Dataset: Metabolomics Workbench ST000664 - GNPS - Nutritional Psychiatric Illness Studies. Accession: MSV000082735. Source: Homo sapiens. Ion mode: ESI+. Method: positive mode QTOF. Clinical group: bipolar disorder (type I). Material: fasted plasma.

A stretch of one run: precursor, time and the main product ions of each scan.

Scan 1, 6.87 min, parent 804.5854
mz,intensity
184.073,158
185.076,7
478.327,8
504.355,7
577.518,5
621.480,18
663.537,15
745.464,9
745.492,8
745.597,8
746.581,113
757.619,12
758.568,7
760.576,12
761.580,6
804.578,999

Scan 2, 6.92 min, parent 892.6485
mz,intensity
184.073,106
834.596,999
892.651,200

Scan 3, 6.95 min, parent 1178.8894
mz,intensity
184.072,138
760.583,488
761.583,249
784.579,32
786.600,999
787.600,337
808.568,20
809.576,36
810.596,536
811.601,282

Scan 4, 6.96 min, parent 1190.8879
mz,intensity
184.073,102
760.584,111
761.581,61
784.571,22
786.595,999
787.605,208
788.603,23
808.578,303
809.582,173
810.595,555
811.598,157
1190.882,164

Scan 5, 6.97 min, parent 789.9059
mz,intensity
125.001,33
184.074,999
185.077,464
186.078,327
187.081,42
786.597,22
787.067,54

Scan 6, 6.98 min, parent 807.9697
mz,intensity
184.074,457
185.076,45
625.514,24
749.505,27
786.596,921
787.601,999
788.602,222

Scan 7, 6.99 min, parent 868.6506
mz,intensity
184.073,119
810.597,999
868.649,154

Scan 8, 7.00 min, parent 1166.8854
mz,intensity
184.074,113
760.579,466
761.586,204
762.588,35
786.596,999
787.599,534
788.601,49

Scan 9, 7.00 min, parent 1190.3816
mz,intensity
184.074,87
749.505,69
760.575,45
774.598,83
782.552,21
783.560,30
784.588,28
786.597,958
787.605,145
788.607,33
808.577,999
809.583,90
810.591,113
810.618,30
832.569,29
834.593,22
1190.374,297

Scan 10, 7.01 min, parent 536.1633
mz,intensity
73.048,20
147.066,90
149.045,36
207.032,22
221.084,62
223.064,29
265.019,35
281.050,894
299.061,96
326.965,150
341.016,116
415.036,259
503.106,346
519.138,274
536.162,999

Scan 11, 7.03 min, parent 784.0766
mz,intensity
125.000,27
184.073,999
185.076,56
760.583,22
761.583,23
762.593,29

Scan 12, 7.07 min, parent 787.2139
mz,intensity
86.099,36
125.001,74
184.074,999
185.077,199
524.370,25
784.069,33
785.073,66

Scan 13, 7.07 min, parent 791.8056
mz,intensity
184.074,999
185.077,438
186.078,496
187.081,129
603.529,64
605.554,53
606.550,615
613.514,66
625.505,120
628.538,83
650.518,382
651.527,48
732.504,76
748.473,67
748.505,169
774.594,283
775.614,51
786.602,493
787.607,391
789.079,78

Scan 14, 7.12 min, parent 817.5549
mz,intensity
184.073,191
185.078,33
506.354,34
526.322,23
655.602,20
675.437,23
758.515,61
758.562,70
759.569,999

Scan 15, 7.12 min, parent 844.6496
mz,intensity
184.074,114
786.596,999
844.649,131

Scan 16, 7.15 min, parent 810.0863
mz,intensity
125.000,21
184.074,999
626.517,38
750.510,41
786.596,30
787.595,29
808.006,24
808.574,31

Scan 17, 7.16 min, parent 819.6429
mz,intensity
184.073,690
185.076,89
636.563,34
760.560,163
761.584,999
786.596,23
810.597,73
811.600,43
812.609,37

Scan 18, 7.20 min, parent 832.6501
mz,intensity
184.074,169
649.513,90
773.507,102
774.598,999
812.610,38

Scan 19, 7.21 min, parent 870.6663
mz,intensity
184.075,101
812.611,999
870.665,132

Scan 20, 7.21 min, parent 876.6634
mz,intensity
184.075,123
812.613,69
818.602,999
876.656,338

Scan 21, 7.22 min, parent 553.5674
mz,intensity
252.269,91
253.272,81
264.269,747
265.273,775
270.279,20
282.280,130
283.283,132
505.516,69
517.517,223
535.526,999

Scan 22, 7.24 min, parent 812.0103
mz,intensity
125.001,24
184.074,999
185.077,38
809.991,22

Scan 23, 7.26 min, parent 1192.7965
mz,intensity
184.073,16
203.117,8
259.170,194
534.524,35
535.523,13
552.535,18
744.577,9
746.604,8
759.631,26
760.584,9
775.587,8
781.616,15
782.622,8
784.590,11
786.613,28
787.598,11
794.605,14
808.627,10
809.630,14
810.581,12
812.582,10
812.618,44
813.620,25
836.612,7
841.545,12
843.547,18
897.579,22
899.621,10
1007.586,105
1045.619,8
1063.643,86
1119.696,96
1175.745,7
1175.780,34
1188.958,13
1192.799,999

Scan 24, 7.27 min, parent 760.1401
mz,intensity
125.000,31
184.074,999
185.077,43
741.625,26

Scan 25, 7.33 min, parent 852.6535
mz,intensity
184.074,119
794.602,999
852.648,218

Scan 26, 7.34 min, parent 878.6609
mz,intensity
184.074,111
820.617,999
878.666,192

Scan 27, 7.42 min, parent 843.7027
mz,intensity
184.073,203
785.648,999
843.697,132

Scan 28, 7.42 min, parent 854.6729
mz,intensity
184.073,120
796.617,999
854.663,135

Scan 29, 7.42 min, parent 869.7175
mz,intensity
184.073,180
811.663,999
869.718,127

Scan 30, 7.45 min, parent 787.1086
mz,intensity
125.001,32
184.074,999
185.077,141
768.638,30

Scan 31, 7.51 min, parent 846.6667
mz,intensity
184.074,108
788.610,999
846.661,149

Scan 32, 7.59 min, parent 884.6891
mz,intensity
184.073,118
825.582,20
825.675,29
826.626,999

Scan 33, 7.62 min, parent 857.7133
mz,intensity
184.073,171
798.630,24
799.656,999

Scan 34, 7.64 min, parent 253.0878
mz,intensity
59.064,422
88.937,27
114.953,24
116.969,695
134.978,52
152.989,26
195.037,999

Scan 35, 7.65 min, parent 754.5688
mz,intensity
135.117,7
271.240,8
294.317,16
307.300,21
312.328,9
332.301,12
337.275,10
361.278,8
362.283,13
363.285,334
391.025,8
391.336,14
392.291,172
393.296,10
418.319,8
486.298,32
613.554,158
752.138,13
754.568,999

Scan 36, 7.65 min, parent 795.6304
mz,intensity
184.074,20
612.565,128
736.558,250
795.627,999

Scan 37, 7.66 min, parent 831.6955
mz,intensity
184.073,282
773.647,999
831.691,645

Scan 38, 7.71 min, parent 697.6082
mz,intensity
59.063,137
195.040,13
217.021,8
503.316,19
582.533,80
582.555,61
615.493,153
680.424,37
680.564,7
697.602,999

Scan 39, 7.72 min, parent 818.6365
mz,intensity
184.073,169
759.521,34
760.579,999
818.631,774

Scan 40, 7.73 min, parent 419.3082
mz,intensity
59.064,14
71.088,24
85.103,19
86.097,12
118.930,12
127.147,16
136.930,35
149.026,69
162.945,150
180.956,20
184.076,14
195.033,33
222.018,41
262.249,41
275.167,9
314.984,63
332.992,14
359.051,15
384.315,10
404.307,27
410.306,225
410.811,16
419.311,999
